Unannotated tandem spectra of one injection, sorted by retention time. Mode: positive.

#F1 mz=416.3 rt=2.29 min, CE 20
#Product m/z,Abundance
89.1,1.00
101.1,0.14
103.1,0.39
117.1,0.09
133.1,0.60
147.1,0.24
155.1,0.08
161.1,0.10
177.1,0.10
215.1,0.09
229.1,0.15
257.2,0.19
397.3,0.32
398.3,0.09
399.3,0.74
400.3,0.12
414.3,0.09
416.3,0.43

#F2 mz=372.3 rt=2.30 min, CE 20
#Product m/z,Abundance
87.0,0.08
89.1,1.00
90.1,0.04
101.1,0.10
103.1,0.19
117.1,0.07
133.1,0.44
147.1,0.15
161.1,0.07
177.1,0.12
191.1,0.06
353.3,0.10
355.2,0.65
356.2,0.11
372.3,0.08

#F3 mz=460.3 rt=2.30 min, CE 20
#Product m/z,Abundance
89.1,0.88
101.1,0.11
103.1,0.33
125.1,0.14
133.1,0.48
147.1,0.23
171.1,0.26
189.1,0.14
257.2,0.75
427.3,1.00
428.3,0.26
429.3,0.23
441.3,0.31
442.3,0.10
443.3,0.38
445.3,0.25
458.3,0.19
460.3,0.48

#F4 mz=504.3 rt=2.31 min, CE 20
#Product m/z,Abundance
87.0,0.11
89.1,1.00
101.1,0.12
103.1,0.47
133.1,0.69
147.1,0.35
177.1,0.17
215.1,0.12
229.2,0.11
257.2,0.22
387.2,0.11
471.3,0.46
473.3,0.21
485.3,0.30
487.3,0.26
489.3,0.20
502.4,0.48
504.3,0.59

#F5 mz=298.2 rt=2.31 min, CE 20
#Product m/z,Abundance
87.0,0.08
89.1,1.00
101.1,0.09
103.1,0.86
117.1,0.10
147.1,0.46
161.1,0.14
205.1,0.09
223.2,0.06
281.2,0.56
282.2,0.07

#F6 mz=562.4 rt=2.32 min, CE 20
#Product m/z,Abundance
87.0,0.12
89.1,0.94
101.1,0.17
103.1,0.39
133.1,0.86
147.1,0.32
177.1,0.24
191.1,0.18
257.2,0.19
343.3,0.34
425.3,0.18
511.3,0.17
529.3,0.81
530.3,0.24
545.4,0.19
547.4,0.19
560.4,0.43
562.4,1.00

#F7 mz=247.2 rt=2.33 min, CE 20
#Product m/z,Abundance
67.1,0.09
69.0,0.07
69.1,0.14
79.1,0.08
81.1,0.10
83.1,0.38
97.1,0.79
107.1,0.15
125.1,0.11
125.1,1.00
126.1,0.07
143.1,0.15
143.1,0.09
153.1,0.09
171.1,0.47
189.1,0.47
229.1,0.86
230.2,0.10

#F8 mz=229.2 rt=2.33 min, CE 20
#Product m/z,Abundance
67.1,0.24
69.0,0.08
69.1,0.27
79.1,0.16
81.1,0.39
83.1,0.10
83.1,0.72
93.1,0.15
95.1,0.25
97.1,1.00
107.1,0.25
109.1,0.20
125.1,0.95
126.1,0.08
153.1,0.09
171.1,0.29
189.1,0.24
229.1,0.80

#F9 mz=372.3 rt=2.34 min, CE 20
#Product m/z,Abundance
87.0,0.10
89.1,1.00
90.1,0.07
101.1,0.06
103.1,0.15
117.1,0.03
133.1,0.44
134.1,0.05
147.1,0.14
161.1,0.03
177.1,0.13
191.1,0.10
297.2,0.03
353.3,0.06
355.2,0.70
356.2,0.11
372.3,0.10

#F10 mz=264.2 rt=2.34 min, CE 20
#Product m/z,Abundance
67.1,0.06
69.1,0.14
81.1,0.05
83.1,0.29
97.1,0.08
97.1,0.71
98.1,0.05
107.1,0.15
125.1,0.11
125.1,0.71
126.1,0.06
135.1,0.05
143.1,0.16
153.1,0.05
171.1,0.45
189.1,0.26
229.1,1.00
230.2,0.14

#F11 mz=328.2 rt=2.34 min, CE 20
#Product m/z,Abundance
87.0,0.04
89.1,1.00
90.1,0.04
101.1,0.08
103.1,0.22
117.1,0.08
133.1,0.49
134.1,0.03
147.1,0.23
155.1,0.05
177.1,0.13
191.1,0.07
209.1,0.05
231.1,0.04
235.2,0.05
253.2,0.06
311.2,0.54
312.2,0.10

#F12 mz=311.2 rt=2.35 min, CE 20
#Product m/z,Abundance
89.1,0.93
101.1,0.92
103.1,1.00
115.1,0.32
117.1,0.35
133.1,0.48
295.2,0.56

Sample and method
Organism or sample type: Homo sapiens
Instrument: Bruker Impact II QqTOF
Material: serum
Clinical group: compensated NAFLD-related cirrhosis
Method: HILIC; SeQuant ZIC-pHILIC Column; Bruker Impact II QqTOF
This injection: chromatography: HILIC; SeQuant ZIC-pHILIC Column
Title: Cirrhosis-related metabolomics study
